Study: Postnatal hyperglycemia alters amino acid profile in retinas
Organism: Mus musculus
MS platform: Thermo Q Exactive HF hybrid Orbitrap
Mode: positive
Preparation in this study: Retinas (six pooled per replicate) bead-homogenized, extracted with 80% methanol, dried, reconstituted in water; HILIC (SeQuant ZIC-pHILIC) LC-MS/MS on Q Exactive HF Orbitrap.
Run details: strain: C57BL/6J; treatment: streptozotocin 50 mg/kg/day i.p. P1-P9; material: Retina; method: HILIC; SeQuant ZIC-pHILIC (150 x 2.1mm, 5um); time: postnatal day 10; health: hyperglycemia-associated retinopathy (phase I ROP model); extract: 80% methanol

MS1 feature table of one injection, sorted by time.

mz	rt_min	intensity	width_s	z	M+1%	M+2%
76.0760	12.08	4.1e4	9	-	-	-
453.1006	12.08	4.0e4	8	-	-	-
180.1591	12.08	3.8e4	147	-	-	-
99.0558	12.08	3.7e4	15	-	-	-
198.0523	12.10	2.6e5	13	-	-	-
263.0731	12.10	1.7e5	14	-	-	-
246.0791	12.10	1.3e5	23	-	-	-
220.0811	12.10	1.3e5	19	-	-	-
345.1400	12.10	8.2e4	13	-	-	-
427.1506	12.10	7.8e4	10	-	-	-
190.1070	12.10	7.4e4	143	-	-	-
219.0971	12.10	6.0e4	9	-	-	-
540.0984	12.10	5.4e4	6	-	-	-
683.1209	12.10	5.0e4	10	-	-	-
225.0535	12.10	4.0e4	9	-	-	-
149.0805	12.10	3.8e4	26	-	-	-
81.0454	12.10	3.7e4	93	-	-	-
249.1076	12.10	3.7e4	9	-	-	-
238.0917	12.12	1.6e5	14	-	-	-
158.1538	12.12	1.5e5	28	-	-	-
459.1848	12.12	1.1e5	17	-	-	-
400.0748	12.12	9.2e4	10	-	-	-
428.1791	12.12	8.0e4	11	-	-	-
132.0656	12.12	7.6e4	24	-	-	-
643.8198	12.12	5.7e4	16	-	-	-
166.0861	12.12	5.5e4	123	-	-	-
107.0472	12.12	5.5e4	11	-	-	-
129.0659	12.12	4.8e4	19	-	-	-
93.0453	12.12	4.4e4	16	-	-	-
196.0393	12.15	4.7e5	18	-	-	-
427.0985	12.15	1.6e5	9	-	-	-
156.1125	12.15	7.8e4	13	-	-	-
100.0220	12.15	7.6e4	19	-	-	-
325.1059	12.15	5.7e4	11	-	-	-
164.0847	12.15	4.7e4	14	-	-	-
639.0730	12.15	4.2e4	9	-	-	-
176.0601	12.17	2.6e5	10	-	-	-
258.1180	12.17	1.5e5	15	1	15	-
302.0630	12.17	1.3e5	25	-	-	-
187.0184	12.17	1.2e5	14	-	-	-
